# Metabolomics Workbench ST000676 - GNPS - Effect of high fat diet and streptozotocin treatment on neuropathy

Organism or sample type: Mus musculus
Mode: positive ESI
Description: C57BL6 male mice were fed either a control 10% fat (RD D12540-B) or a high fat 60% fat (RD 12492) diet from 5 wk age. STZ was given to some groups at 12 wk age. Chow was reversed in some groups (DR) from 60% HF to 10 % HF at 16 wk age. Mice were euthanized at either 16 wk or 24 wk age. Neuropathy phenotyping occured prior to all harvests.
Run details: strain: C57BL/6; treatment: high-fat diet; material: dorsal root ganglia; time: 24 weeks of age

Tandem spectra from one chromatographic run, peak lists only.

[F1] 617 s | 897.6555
<8%:
239.2381 293.2274 312.2433 313.2745 575.5061 597.4904 601.5198 602.5186 881.7630 894.9039
8-33%:
311.2368 576.5056 599.5039 600.5115 623.5039 880.7453
>33%:
551.5040 552.5079 624.5070

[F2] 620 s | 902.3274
<8%:
184.0678 340.2936 551.5092 573.4841 575.4809 576.4943 578.5072 578.5396 579.5255 580.5298 596.8525 598.8679 599.4935 600.5035 605.5432 605.5685 612.8771 614.8989 628.5267 630.5395 717.7039 884.7673 884.8074 885.7735
8-33%:
601.5140 602.5200 603.5285 604.5353 613.8912
>33%:
597.8634 902.3273

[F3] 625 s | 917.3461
<8%:
610.9054 914.4122
8-33%:
611.8814 614.8975
>33%:
612.8868 613.8937 917.3477

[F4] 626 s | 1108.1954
<8%:
663.6785 680.6877 681.6944
8-33%:
1089.9729
>33%:
536.6132 1108.1982

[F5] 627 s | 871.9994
<8%:
592.6251 593.7114
8-33%:
357.3905 481.5271 520.5574 536.6181 537.6228 572.4924 574.4774 574.5177 575.4734 575.4996 589.5032 592.6812 593.7440 598.4692 599.4859 599.5112 600.5118 603.5280 687.6000 687.6582 811.8284 836.7271
>33%:
184.0722 573.4933 574.4934 575.5267 576.4988 589.5421 592.6547 593.6332 593.6713 601.5178 854.7047 855.7369

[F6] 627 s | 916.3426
<8%:
610.8749 614.8956
8-33%:
613.8922
>33%:
611.8803 612.8872 916.3411

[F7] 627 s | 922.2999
<8%:
577.5055 612.8833 613.8900 614.8922 615.9005 616.8969 617.9047 633.8618 634.8732
>33%:
922.3062

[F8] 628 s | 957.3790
<8%:
59.0632 74.0970 627.5310 675.5164 940.9104 954.7372
>33%:
957.3676

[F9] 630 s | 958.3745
<8%:
59.0634 102.1281 613.5565 676.5385 955.7498
8-33%:
88.1135
>33%:
958.3775

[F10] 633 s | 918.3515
<8%:
59.0626
8-33%:
612.8833 614.8937
>33%:
613.8934 918.3566

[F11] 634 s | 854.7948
<8%:
240.2392 551.4996 552.5092 555.5139 577.5109 582.5404 837.7647 852.0908
8-33%:
553.5129 554.5120 578.5203 579.5247 580.5274 581.5330
>33%:
854.8004

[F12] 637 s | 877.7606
<8%:
265.2523 266.2563 605.5511 874.9992
8-33%:
575.5035 579.5339 606.5519 860.7791
>33%:
576.5068 577.5173 578.5207 580.5367 603.5335 604.5372

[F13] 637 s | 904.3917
<8%:
265.2527 630.5544 886.7962
8-33%:
601.5199 602.5234 606.5537 607.5567 887.7986
>33%:
603.5325 604.5370 605.5419

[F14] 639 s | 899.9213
<8%:
184.0699 263.2373 509.5874 577.5251 578.5394 621.6630 864.7464
8-33%:
603.5369 604.5392 899.9304
>33%:
599.5042 600.5084 601.5172 602.5235 882.7634

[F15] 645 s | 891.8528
<8%:
265.2517 564.6399 565.6458 575.5074 593.5582 605.5491 620.5730 874.8051
8-33%:
576.5047 577.5188 578.5197 589.5213 590.5215 594.5546 603.5328 606.5543 617.5509 618.5521
>33%:
591.5336 592.5393 604.5391

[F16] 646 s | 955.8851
<8%:
605.5483 653.5494 655.5660 656.5676
8-33%:
606.5507 654.5497 938.8262
>33%:
564.6459 565.6484

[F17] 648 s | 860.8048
<8%:
184.0768 263.2450 537.5135 537.5613 564.6371 564.6692 565.5667 565.6501 575.5016 577.5238 582.6251 582.6540 587.4935 587.5753 589.5275 589.5701 602.5270 603.5356 759.7985 802.8472 802.8665 843.6267 843.8276 843.8873
8-33%:
587.5338 589.5524 601.5201 675.6464 843.7855
>33%:
561.5253 563.5409 675.6230 860.7990

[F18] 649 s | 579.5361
>33%:
301.1412 579.5366

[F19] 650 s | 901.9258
<8%:
184.0726 600.5121
8-33%:
884.7802
>33%:
601.5196 602.5225 603.5324 604.5388

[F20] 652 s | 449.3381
<8%:
149.0295 301.1440 362.2527 432.3021
>33%:
59.0632 449.3380

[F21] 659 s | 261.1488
<8%:
99.9797 141.0357 200.0675
8-33%:
132.1375 140.0025 159.0260 160.9859 174.1139 198.9600 244.1136
>33%:
98.9729 142.0281 160.0372 261.1479

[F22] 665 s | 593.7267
8-33%:
284.3330 285.3343 340.3956 341.3976
>33%:
591.7883

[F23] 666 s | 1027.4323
<8%:
225.1974 759.0092 760.0624 761.0469 902.3586 911.7965 926.8260
8-33%:
633.9258 635.9373 760.0145
>33%:
634.9345 1027.4304

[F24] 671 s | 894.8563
<8%:
207.9967 593.5559 621.5828 687.6269 689.6379 829.6555 836.6797 859.7103
8-33%:
711.6273 835.6188
>33%:
579.5346 607.5665

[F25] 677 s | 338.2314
<8%:
55.0594 69.0738 71.0872 84.0818 84.0902 95.0934 97.0648 104.9923 121.0982 128.1047 149.0116 149.0212 149.0300 233.2266 237.1324 237.1476 237.2122 255.1580 255.9037 256.2628 279.1593
8-33%:
60.0654 279.0949 303.3045 321.3176
>33%:
59.0632 60.0832 338.2311

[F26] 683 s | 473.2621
<8%:
88.1100 208.9442 210.9976 249.0729 301.1374 305.1352 413.3040
8-33%:
59.0628 413.2626 413.2833 415.2890 455.9731
>33%:
473.2667

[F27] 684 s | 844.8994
<8%:
547.4584 564.6567 690.6477 786.6035 786.6479 826.8466 827.7153 827.8354 841.9429
>33%:
184.0724 659.5973 786.8428

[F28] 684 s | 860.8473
<8%:
503.4942 517.5009 519.5104 531.5092 533.5261 533.5737 559.5470 575.5847 587.5005 587.5674 587.5861 587.6093 589.5101 603.6110 617.6243 620.7076 802.8370 802.8608 802.8835 814.9269 842.8369 843.7837 843.8220 843.8575 843.8910
8-33%:
561.5601 563.5781 675.6321
>33%:
589.5882 860.8409

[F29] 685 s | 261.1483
<8%:
99.9794 159.9941 244.1110
8-33%:
141.0080 142.0311 158.9950 159.0324 159.9307 160.9856 226.1446 242.9579
>33%:
98.9750 124.0182 140.0123

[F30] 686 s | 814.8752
<8%:
185.0734 264.2689 536.6127 562.6042 616.5973 629.5544 634.6373 652.6475 673.5143 745.4985 756.5688 796.6664 796.6937 812.0932 812.1542 812.2963
8-33%:
184.0718
>33%:
814.8714

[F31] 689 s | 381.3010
<8%:
60.0825
>33%:
102.1280 103.1310

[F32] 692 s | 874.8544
<8%:
184.0729 533.5266 575.5828 577.6028 603.5380 816.8905 857.7541
8-33%:
575.5035 577.5172 601.5200 603.6100
>33%:
689.6448

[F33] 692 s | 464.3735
<8%:
88.1096 102.1258 186.1168 207.0274 282.0527 300.8818 301.1353 301.1548 343.0186 359.2300 362.0123 391.2906 422.1873 423.3235 429.0987 429.2509 431.1060 447.1006 447.1192 447.2579 447.3637
>33%:
74.0981 464.3770

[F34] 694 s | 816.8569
<8%:
185.0775 631.5579 798.8461
8-33%:
184.0732
>33%:
770.8508

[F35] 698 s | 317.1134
<8%:
88.1133 98.9751 105.0241 109.0971 111.0845 128.9580 210.9936 258.2438 282.2447 298.8910 299.2058 300.2676
8-33%:
256.9642
>33%:
317.1148

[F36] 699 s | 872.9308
<8%:
573.4878 594.6947 599.5001 599.5264 601.5183 687.6509 855.7664 869.9164
8-33%:
184.0729 575.5055 687.6254
>33%:
814.8775 872.9380

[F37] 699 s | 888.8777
<8%:
531.5179 545.5317 547.5423 559.5472 561.5638 589.5133 591.6168 603.6082 631.6464 703.6589 801.5327 830.9094 871.8522 871.9308
8-33%:
533.5341 589.5963
>33%:
617.6238 888.8766

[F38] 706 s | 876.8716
<8%:
519.5129 535.5445 549.5648 561.5626 575.5051 575.5758 576.5036 579.5312 589.5901 591.6080 602.5276 603.6061 617.6257 619.6394 689.6457 690.6495 859.8420
8-33%:
533.5296 547.5456 577.5197 577.5916 603.5361 691.6525
>33%:
605.6237 876.8691

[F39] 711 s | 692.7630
<8%:
244.2633 272.2965 282.3161 286.3097 300.3247 301.1413 302.1424 310.3482 312.3606 328.3563 562.6266 604.6843 648.7462 675.5088
8-33%:
413.2668 414.2711 577.5209
>33%:
692.7653

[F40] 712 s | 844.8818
<8%:
816.9155 826.8860
8-33%:
184.0727 659.6034
>33%:
798.8798
